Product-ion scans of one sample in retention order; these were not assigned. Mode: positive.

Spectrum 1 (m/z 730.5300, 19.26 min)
[151.1117,14]|[153.0910,13]|[167.0707,28]
[169.1010,18]|[173.0599,59]|[175.0757,29]
[177.1123,24]|[179.1067,19]|[185.0962,12]
[195.0807,15]|[197.1173,18]|[227.2005,15]
[239.1278,25]|[241.1425,18]|[285.1118,17]
[430.3528,19]|[448.3631,23]|[474.3789,19]
[492.3897,34]|[536.4161,36]|[537.4196,12]
[558.3488,13]|[580.4421,33]|[624.4684,25]
[668.4944,25]|[712.5208,63]|[713.5240,27]
[730.5312,100]

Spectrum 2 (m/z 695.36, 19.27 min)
[149.0600,19]|[151.0756,14]|[151.1118,27]
[153.0911,20]|[167.0708,32]|[169.1012,37]
[173.0599,100]|[175.0756,47]|[177.1122,27]
[179.1067,28]|[185.0961,14]|[195.0806,19]
[197.0963,18]|[197.1172,29]|[211.1483,22]
[215.1068,24]|[217.0861,18]|[219.1013,22]
[225.1119,14]|[227.1434,25]|[237.1281,21]
[239.1278,37]|[241.1429,36]|[255.1380,62]
[273.1502,18]|[285.1117,21]|[301.1441,41]
[345.1698,42]

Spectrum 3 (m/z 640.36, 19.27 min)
[133.0861,100]|[149.0598,15]|[151.0755,13]
[151.1118,18]|[153.0910,16]|[167.0702,32]
[169.1009,22]|[173.0598,66]|[175.0755,49]
[177.1122,26]|[179.1066,22]|[185.0961,12]
[195.0805,16]|[197.0960,14]|[197.1170,23]
[211.1481,12]|[217.0860,15]|[225.1118,12]
[227.2005,37]|[239.1274,24]|[241.1416,15]
[243.1011,13]|[285.1117,18]|[448.3633,19]
[492.3904,14]|[536.4160,12]|[580.4428,12]
[624.4680,46]

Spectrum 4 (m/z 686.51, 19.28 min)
[149.0599,20]|[151.1118,19]|[153.0911,18]
[167.0706,36]|[169.1011,26]|[173.0599,75]
[175.0757,39]|[177.1123,30]|[179.1067,24]
[195.0807,18]|[197.0964,16]|[197.1174,23]
[211.1484,14]|[227.2006,28]|[239.1279,29]
[241.1423,22]|[285.1115,19]|[359.0286,15]
[430.3529,21]|[448.3634,33]|[474.3793,17]
[492.3897,37]|[536.4163,27]|[580.4423,23]
[624.4684,24]|[668.4947,67]|[669.4979,28]
[686.5049,100]

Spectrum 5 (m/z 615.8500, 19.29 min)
[133.0861,80]|[149.0598,12]|[149.0959,7]
[151.0755,8]|[151.1118,10]|[153.0910,13]
[167.0706,25]|[169.1009,16]|[173.0598,44]
[175.0756,29]|[177.0902,7]|[177.1129,19]
[179.1067,13]|[185.0962,8]|[195.0807,10]
[197.0964,11]|[197.1172,16]|[213.0910,8]
[217.0858,8]|[219.1012,7]|[227.2005,100]
[228.2039,21]|[239.1276,17]|[241.0860,10]
[241.1436,10]|[243.1014,8]|[285.1115,13]
[367.2124,9]

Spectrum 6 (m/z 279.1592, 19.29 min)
[57.0707,15]|[90.9482,8]|[105.0339,5]
[118.9428,48]|[130.9791,4]|[136.9532,45]
[149.0233,94]|[150.0266,9]|[158.9739,10]
[160.9894,50]|[176.9847,15]|[177.0048,5]
[179.0000,100]|[180.0025,7]

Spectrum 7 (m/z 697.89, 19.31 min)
[149.0598,5]|[151.1118,6]|[153.0911,5]
[167.0703,8]|[169.1011,9]|[173.0598,22]
[175.0756,11]|[177.1122,7]|[179.1066,6]
[195.0806,4]|[197.0963,5]|[197.1172,7]
[211.1482,6]|[215.1067,5]|[219.1015,5]
[227.1442,4]|[227.2005,100]|[237.1281,4]
[239.1277,7]|[241.1427,9]|[255.1381,8]
[285.1115,5]|[301.1440,6]|[345.1695,6]

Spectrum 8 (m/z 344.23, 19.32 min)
[89.0603,17]|[98.9846,100]|[133.0860,13]
[174.9922,39]|[176.9890,8]|[250.9999,5]

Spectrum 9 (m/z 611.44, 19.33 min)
[133.0860,50]|[149.0599,7]|[151.0755,7]
[151.1116,8]|[153.0908,6]|[167.0703,14]
[169.1010,11]|[173.0598,27]|[175.0755,24]
[177.1124,13]|[179.1065,12]|[195.0805,6]
[197.0964,9]|[197.1173,12]|[217.0859,6]
[219.1014,8]|[219.1373,8]|[227.2005,100]
[228.2039,16]|[239.0954,6]|[239.1277,8]
[241.1436,11]|[243.1010,6]|[285.0096,13]
[285.1115,6]|[299.0609,7]|[355.0696,14]
[356.0702,6]

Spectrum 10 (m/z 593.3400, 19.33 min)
[133.0861,100]|[149.0598,14]|[151.0755,11]
[151.1117,14]|[153.0910,14]|[167.0703,36]
[169.1009,22]|[173.0598,96]|[174.0632,11]
[175.0756,35]|[177.1123,24]|[179.1066,20]
[185.0963,12]|[195.0804,13]|[197.0963,13]
[197.1172,17]|[217.0861,12]|[225.1117,12]
[239.0955,14]|[239.1275,19]|[241.1436,14]
[285.0096,50]|[285.1117,16]|[286.0099,11]
[299.0617,20]|[355.0696,22]|[367.2124,11]
[577.1326,16]

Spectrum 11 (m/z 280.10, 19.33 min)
[118.9429,18]|[136.9533,14]|[149.0234,89]
[150.0267,9]|[158.9739,7]|[160.9895,43]
[176.9846,11]|[177.0047,4]|[179.0001,100]
[180.0025,7]

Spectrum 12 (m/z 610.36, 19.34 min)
[133.0860,36]|[149.0598,6]|[151.0755,4]
[151.1118,6]|[153.0909,4]|[167.0703,9]
[169.1013,8]|[173.0597,21]|[175.0754,20]
[177.1131,8]|[179.1066,9]|[185.0963,5]
[195.0805,5]|[197.0965,6]|[197.1173,10]
[217.0856,5]|[219.1015,7]|[219.1370,4]
[227.2004,100]|[228.2039,12]|[239.0956,4]
[239.1277,7]|[241.1434,10]|[243.1012,4]
[285.0094,10]|[285.1115,6]|[299.0614,7]
[355.0693,11]

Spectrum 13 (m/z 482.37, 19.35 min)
[105.0339,17]|[113.0600,79]|[114.0633,6]
[133.0860,38]|[169.1011,10]|[173.0595,7]
[175.0753,5]|[177.1124,8]|[199.1692,8]
[211.1481,8]|[227.2003,100]|[228.2038,16]
[425.8267,7]

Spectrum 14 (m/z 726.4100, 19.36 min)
[151.0756,14]|[151.1118,17]|[153.0911,22]
[167.0707,39]|[169.1011,26]|[171.1171,12]
[173.0600,100]|[174.0633,14]|[175.0757,38]
[177.0911,12]|[177.1123,31]|[179.1067,26]
[185.0963,14]|[195.0808,19]|[197.0965,19]
[197.1174,26]|[211.1485,13]|[213.0915,15]
[215.1071,12]|[217.0862,16]|[219.1013,14]
[225.1120,15]|[239.1279,30]|[241.1424,24]
[243.1012,12]|[255.1387,14]|[285.1120,20]
[367.2139,14]

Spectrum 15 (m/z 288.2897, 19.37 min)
[55.0551,2]|[57.0707,14]|[69.0706,9]
[70.0659,4]|[71.0863,13]|[81.0705,4]
[83.0862,3]|[85.1018,7]|[88.0763,17]
[95.0861,5]|[96.0813,3]|[97.1017,3]
[101.0602,5]|[106.0866,41]|[109.1016,3]
[111.0444,13]|[111.1172,5]|[113.0600,11]
[119.0859,4]|[121.0649,2]|[123.1170,2]
[129.0550,3]|[129.0912,5]|[157.0858,7]
[188.9244,2]|[229.2156,2]|[270.2786,4]
[288.2894,100]

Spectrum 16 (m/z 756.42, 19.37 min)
[167.0706,21]|[169.1012,27]|[173.0598,100]
[174.0631,13]|[175.0757,28]|[177.1123,18]
[179.1065,13]|[195.0807,9]|[197.1172,14]
[209.1333,14]|[211.1482,34]|[215.1069,13]
[217.0861,10]|[219.1012,12]|[227.1431,15]
[237.1280,18]|[239.1275,19]|[241.1431,18]
[255.1378,54]|[256.1412,11]|[273.1495,15]
[283.1324,10]|[283.1711,10]|[285.1113,9]
[301.1436,52]|[302.1472,11]|[327.1590,21]
[345.1694,41]

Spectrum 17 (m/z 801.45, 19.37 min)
[167.0703,28]|[169.1011,40]|[173.0598,100]
[174.0631,14]|[175.0755,41]|[177.1122,33]
[179.1065,22]|[195.0803,17]|[197.0962,15]
[197.1171,23]|[209.1323,15]|[211.1482,52]
[213.0913,13]|[215.1070,16]|[217.0854,14]
[219.1009,21]|[225.1117,15]|[227.1435,14]
[237.1279,24]|[239.1274,29]|[241.1431,31]
[255.1380,61]|[283.1707,15]|[285.1115,18]
[301.1439,33]|[327.1588,19]|[345.1693,29]
[784.5787,13]

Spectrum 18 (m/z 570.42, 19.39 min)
[133.0860,38]|[149.0599,4]|[153.0909,4]
[167.0705,12]|[169.1009,6]|[173.0597,17]
[175.0754,9]|[177.1122,9]|[179.1065,5]
[195.0805,4]|[197.1172,5]|[199.1692,6]
[227.2005,100]|[228.2038,16]|[239.1276,5]
[285.1117,4]

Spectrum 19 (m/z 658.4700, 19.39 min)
[149.0598,6]|[151.0755,5]|[151.1116,6]
[153.0909,7]|[167.0705,14]|[169.1008,9]
[173.0597,28]|[175.0755,12]|[177.0911,4]
[177.1123,11]|[179.1064,9]|[185.0963,5]
[195.0807,6]|[197.0965,5]|[197.1173,8]
[211.1481,4]|[215.1067,4]|[217.0859,5]
[225.1120,5]|[227.2004,100]|[228.2038,47]
[229.2066,5]|[239.1277,10]|[241.1420,7]
[243.1010,4]|[285.1110,7]|[367.2133,4]
[658.4722,6]

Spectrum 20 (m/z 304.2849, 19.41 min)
[57.0707,12]|[69.0342,4]|[69.0706,15]
[71.0863,12]|[74.0607,8]|[85.1017,5]
[96.0813,9]|[101.0602,6]|[111.0444,18]
[111.1172,25]|[113.0600,100]|[114.0633,7]
[122.0814,13]|[129.0548,7]|[129.0912,7]
[157.0859,22]|[256.2632,9]|[304.2839,13]

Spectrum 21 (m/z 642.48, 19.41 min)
[133.0860,100]|[149.0598,17]|[151.1117,17]
[153.0910,14]|[167.0706,31]|[169.1009,24]
[173.0598,69]|[175.0755,41]|[177.1121,27]
[179.1065,23]|[185.0961,14]|[195.0802,17]
[197.0961,14]|[197.1170,21]|[213.0910,12]
[217.0858,13]|[219.1013,12]|[227.2005,40]
[239.1273,27]|[241.1422,18]|[243.1010,12]
[285.1114,18]|[404.3375,12]|[448.3627,23]
[492.3897,15]|[624.4678,46]|[625.4710,19]
[642.4786,65]

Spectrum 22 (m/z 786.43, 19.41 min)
[167.0703,45]|[169.1011,36]|[171.1169,19]
[173.0598,100]|[175.0757,50]|[177.0910,16]
[177.1123,45]|[179.1066,30]|[181.0859,33]
[185.0963,19]|[195.0806,28]|[197.0963,33]
[197.1172,29]|[211.1483,18]|[213.0912,16]
[215.1068,17]|[217.0860,28]|[219.1010,22]
[225.0907,18]|[225.1119,24]|[227.2005,68]
[239.1277,37]|[241.1240,19]|[241.1435,26]
[243.1012,17]|[285.1115,26]|[287.1270,24]
[762.4285,29]

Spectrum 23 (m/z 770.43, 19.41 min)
[113.0601,100]|[114.0632,7]|[133.0861,25]
[167.0706,6]|[169.1010,4]|[173.0598,16]
[175.0756,6]|[177.1121,5]|[179.1066,4]
[239.1278,4]

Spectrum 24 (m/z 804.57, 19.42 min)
[167.0708,16]|[169.1011,12]|[171.1170,5]
[173.0599,40]|[175.0757,23]|[177.0910,5]
[177.1123,16]|[179.1068,12]|[185.0963,7]
[189.0910,5]|[195.0807,9]|[197.0964,7]
[197.1174,11]|[211.1484,7]|[213.0918,6]
[215.1070,6]|[217.0861,11]|[219.1012,10]
[225.1120,6]|[227.2007,100]|[228.2040,16]
[239.1278,14]|[241.1427,14]|[243.1014,6]
[255.1389,6]|[285.1113,9]|[367.2135,8]
[802.5877,6]

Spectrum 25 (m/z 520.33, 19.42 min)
[113.0601,100]|[114.0634,7]|[125.0000,5]
[133.0860,42]|[149.0449,7]|[149.0595,4]
[151.1117,5]|[167.0554,17]|[167.0701,9]
[169.1011,8]|[173.0596,21]|[175.0754,29]
[177.1121,9]|[179.1067,6]|[195.0803,5]
[197.0961,6]|[197.1170,9]|[219.1013,5]
[239.1275,7]|[241.1435,6]|[243.1014,5]
[285.1114,6]|[299.0616,54]|[300.0623,16]
[301.0590,10]|[344.9763,14]|[345.9764,5]
[359.0283,5]

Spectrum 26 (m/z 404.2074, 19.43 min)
[69.0342,16]|[83.0497,5]|[93.0704,7]
[105.0703,100]|[106.0735,9]|[111.0444,6]
[121.0650,54]|[122.0683,5]|[129.0548,9]
[147.0652,5]

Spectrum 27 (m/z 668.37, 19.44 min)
[105.0339,30]|[113.0600,100]|[114.0633,7]
[133.0860,20]|[151.1116,4]|[167.0703,5]
[169.1010,5]|[173.0597,14]|[175.0754,10]
[197.1174,4]|[211.1481,4]|[255.1378,12]
[301.1436,6]

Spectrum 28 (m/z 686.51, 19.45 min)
[149.0598,28]|[151.1118,19]|[153.0910,15]
[167.0706,32]|[169.1010,24]|[173.0599,71]
[175.0757,37]|[177.1124,30]|[179.1067,25]
[195.0808,19]|[197.0965,15]|[197.1174,24]
[227.2005,30]|[239.1058,16]|[239.1280,29]
[241.1427,23]|[285.1118,28]|[367.2126,14]
[430.3526,19]|[448.3632,31]|[474.3789,17]
[492.3897,34]|[536.4163,25]|[580.4422,21]
[624.4680,23]|[668.4945,64]|[669.4980,29]
[686.5048,100]

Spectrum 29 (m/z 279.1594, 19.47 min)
[57.0707,16]|[72.9378,4]|[90.9482,8]
[105.0339,5]|[118.9429,46]|[130.9791,4]
[136.9532,41]|[148.9898,4]|[149.0233,100]
[150.0266,9]|[158.9739,9]|[160.9895,47]
[176.9846,14]|[177.0047,4]|[179.0001,97]
[180.0026,6]

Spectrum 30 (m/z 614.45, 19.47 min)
[133.0860,44]|[149.0597,6]|[151.0756,5]
[151.1118,7]|[153.0911,6]|[167.0704,14]
[169.1009,9]|[173.0598,25]|[174.0632,4]
[175.0756,12]|[177.1122,10]|[179.1065,9]
[185.0962,5]|[195.0804,7]|[197.0963,5]
[197.1171,8]|[199.1693,4]|[213.0914,4]
[215.1066,4]|[217.0863,4]|[227.2005,100]
[228.2039,27]|[239.1268,9]|[241.0859,4]
[241.1418,6]|[243.1010,4]|[285.1114,7]

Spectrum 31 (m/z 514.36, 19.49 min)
[113.0601,71]|[114.0633,5]|[133.0861,22]
[167.0706,7]|[169.1012,5]|[171.1380,100]
[172.1414,12]|[173.0595,14]|[175.0754,11]
[177.1124,5]|[197.1174,4]

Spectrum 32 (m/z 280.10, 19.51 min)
[118.9428,17]|[136.9532,16]|[149.0233,67]
[150.0266,7]|[158.9739,6]|[160.9895,44]
[176.9847,10]|[179.0001,100]|[180.0024,7]

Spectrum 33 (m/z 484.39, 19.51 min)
[105.0340,28]|[113.0601,77]|[114.0633,5]
[115.0869,4]|[117.0914,4]|[133.0861,55]
[134.0894,4]|[167.0706,6]|[169.1013,4]
[171.1380,5]|[173.0596,11]|[175.0754,12]
[177.1124,11]|[197.1174,5]|[227.2005,100]
[228.2039,20]

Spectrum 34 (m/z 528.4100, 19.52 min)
[113.0601,86]|[114.0634,7]|[133.0860,34]
[151.1117,4]|[167.0705,8]|[169.1010,5]
[171.1380,5]|[173.0596,15]|[175.0754,15]
[177.1121,7]|[179.1067,5]|[197.1172,4]
[227.2005,100]|[228.2039,21]|[239.1276,4]
[285.1115,5]

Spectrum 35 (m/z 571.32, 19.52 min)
[133.0861,36]|[151.1117,4]|[167.0705,11]
[169.1010,7]|[173.0598,16]|[175.0755,10]
[177.1124,8]|[179.1066,6]|[195.0807,4]
[197.0964,4]|[197.1173,5]|[199.1694,4]
[227.2005,100]|[228.2039,17]|[239.1281,5]
[285.1117,5]

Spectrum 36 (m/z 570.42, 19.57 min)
[133.0860,30]|[167.0704,9]|[169.1012,5]
[173.0597,14]|[175.0756,7]|[177.1122,7]
[179.1066,5]|[197.1172,4]|[199.1693,5]
[227.2004,100]|[228.2038,17]

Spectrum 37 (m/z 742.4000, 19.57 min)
[105.0340,22]|[113.0601,100]|[114.0631,7]
[133.0860,21]|[167.0703,5]|[169.1010,5]
[173.0598,11]|[175.0755,6]|[227.2004,14]

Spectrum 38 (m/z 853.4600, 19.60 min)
[177.0911,18]|[177.1124,53]|[179.1068,41]
[185.0964,24]|[195.0808,32]|[197.0965,28]
[197.1174,35]|[203.1069,16]|[209.1325,29]
[211.1484,100]|[213.0914,21]|[215.1072,17]
[217.0862,24]|[219.1012,26]|[221.1337,39]
[223.1489,22]|[225.1119,28]|[237.1284,42]
[239.1059,17]|[239.1276,45]|[239.1459,23]
[241.1428,43]|[243.1011,17]|[255.1388,28]
[283.1710,34]|[285.1119,31]|[367.2135,21]
[379.1760,18]

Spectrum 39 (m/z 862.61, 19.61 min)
[179.1067,25]|[195.0804,19]|[197.0963,16]
[197.1171,27]|[211.1482,15]|[217.0860,19]
[219.1012,26]|[239.1275,34]|[241.1417,25]
[255.1386,17]|[285.1118,24]|[367.2127,17]
[430.3528,17]|[474.3791,19]|[518.4056,15]
[536.4155,25]|[580.4423,38]|[624.4684,57]
[625.4727,21]|[668.4949,55]|[669.4977,24]
[712.5203,47]|[713.5247,20]|[756.5465,30]
[800.5725,17]|[844.5986,40]|[845.6007,19]
[862.6098,100]

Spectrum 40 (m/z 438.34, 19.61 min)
[105.0339,10]|[113.0600,59]|[114.0633,5]
[133.0860,46]|[149.0232,7]|[169.1011,12]
[173.0596,6]|[177.1122,9]|[199.1694,6]
[211.1482,12]|[227.2005,100]|[228.2038,16]

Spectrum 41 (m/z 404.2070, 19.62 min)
[69.0343,17]|[83.0498,5]|[85.0290,4]
[93.0705,7]|[105.0703,100]|[106.0735,9]
[111.0444,6]|[113.0600,5]|[121.0651,53]
[122.0683,5]|[129.0548,8]|[147.0652,5]

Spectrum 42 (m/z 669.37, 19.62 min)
[149.0597,20]|[151.0755,16]|[151.1117,29]
[153.0911,22]|[167.0703,33]|[169.1011,46]
[173.0598,100]|[175.0756,50]|[177.1123,26]
[179.1066,24]|[195.0806,17]|[197.0964,18]
[197.1173,29]|[211.1483,33]|[215.1069,26]
[219.1011,17]|[227.1435,18]|[237.1282,21]
[239.1276,28]|[241.1428,27]|[255.1380,64]
[256.1413,14]|[273.1501,23]|[283.1320,14]
[285.1116,18]|[301.1435,84]|[302.1471,20]
[345.1693,44]

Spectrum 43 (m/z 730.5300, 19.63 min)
[151.1117,12]|[153.0911,12]|[167.0707,24]
[169.1009,17]|[173.0598,55]|[175.0756,28]
[177.1123,23]|[179.1066,16]|[195.0806,13]
[197.1173,15]|[227.2005,16]|[239.1278,20]
[241.1423,16]|[285.1115,13]|[430.3529,18]
[448.3628,22]|[474.3791,19]|[492.3896,35]
[518.4056,12]|[536.4161,34]|[537.4198,12]
[558.3491,12]|[580.4420,29]|[624.4686,27]
[668.4944,24]|[712.5207,61]|[713.5239,28]
[730.5309,100]

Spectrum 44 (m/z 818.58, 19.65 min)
[169.1011,20]|[173.0600,66]|[175.0758,35]
[177.1124,30]|[179.1067,21]|[195.0808,16]
[197.1174,20]|[219.1015,17]|[239.1279,27]
[241.1423,23]|[285.1114,17]|[430.3531,17]
[474.3795,19]|[492.3899,19]|[518.4057,17]
[536.4163,30]|[580.4425,45]|[581.4452,15]
[624.4686,50]|[625.4722,20]|[668.4948,41]
[669.4979,17]|[712.5210,31]|[713.5241,14]
[756.5477,21]|[800.5737,48]|[801.5768,25]
[818.5839,100]

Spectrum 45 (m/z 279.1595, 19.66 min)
[57.0707,15]|[90.9482,9]|[118.9429,46]
[130.9792,5]|[136.9532,46]|[149.0233,96]
[150.0266,9]|[158.9740,10]|[160.9895,53]
[176.9846,14]|[177.0047,5]|[179.0001,100]
[180.0026,7]

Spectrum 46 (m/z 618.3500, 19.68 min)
[133.0860,100]|[149.0598,16]|[151.0755,12]
[151.1118,17]|[153.0911,13]|[165.0911,13]
[167.0706,29]|[169.1010,21]|[171.1167,9]
[173.0598,75]|[175.0755,45]|[177.1123,25]
[179.1065,19]|[185.0962,13]|[195.0805,15]
[197.0962,15]|[197.1172,18]|[213.0912,12]
[215.1071,11]|[217.0857,12]|[219.1009,11]
[225.1119,9]|[239.1275,23]|[241.0860,11]
[241.1432,15]|[243.1013,12]|[285.1116,17]
[367.2131,10]

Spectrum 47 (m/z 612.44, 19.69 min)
[133.0860,12]|[173.0597,8]|[175.0755,4]
[227.2005,100]|[228.2038,13]

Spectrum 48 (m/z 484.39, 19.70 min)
[105.0339,30]|[113.0601,61]|[114.0633,5]
[133.0860,53]|[167.0706,5]|[171.1380,5]
[173.0596,12]|[175.0754,15]|[177.1124,12]
[227.2005,100]|[228.2040,22]

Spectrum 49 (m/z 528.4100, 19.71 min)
[113.0601,80]|[114.0634,6]|[133.0861,30]
[167.0705,6]|[173.0597,12]|[175.0755,11]
[177.1121,7]|[227.2006,100]|[228.2040,20]

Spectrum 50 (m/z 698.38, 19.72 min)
[167.0704,6]|[169.1010,5]|[173.0598,13]
[175.0757,6]|[177.1124,5]|[179.1066,4]
[197.1173,4]|[217.0858,4]|[227.2005,100]
[228.2039,10]|[239.1279,4]|[241.1428,6]

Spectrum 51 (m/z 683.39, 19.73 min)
[149.0598,21]|[151.0756,17]|[151.1118,22]
[153.0911,19]|[167.0705,46]|[169.1011,31]
[171.1169,15]|[173.0599,100]|[174.0633,15]
[175.0757,48]|[177.1124,34]|[179.1067,28]
[185.0963,17]|[195.0807,23]|[197.0964,24]
[197.1173,29]|[211.1483,14]|[213.0912,17]
[215.1069,16]|[217.0857,20]|[225.1121,16]
[227.2006,28]|[239.1279,35]|[241.0865,16]
[241.1436,26]|[243.1010,17]|[285.1116,26]
[359.0286,35]

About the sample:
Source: Theonella swinhoei
MS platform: Q Exactive
Preparation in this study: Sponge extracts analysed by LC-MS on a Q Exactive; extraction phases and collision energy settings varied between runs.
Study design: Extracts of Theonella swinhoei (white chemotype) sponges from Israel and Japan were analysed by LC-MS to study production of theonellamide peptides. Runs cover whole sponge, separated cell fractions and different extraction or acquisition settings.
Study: Theonella swinhoei (white chemotype)
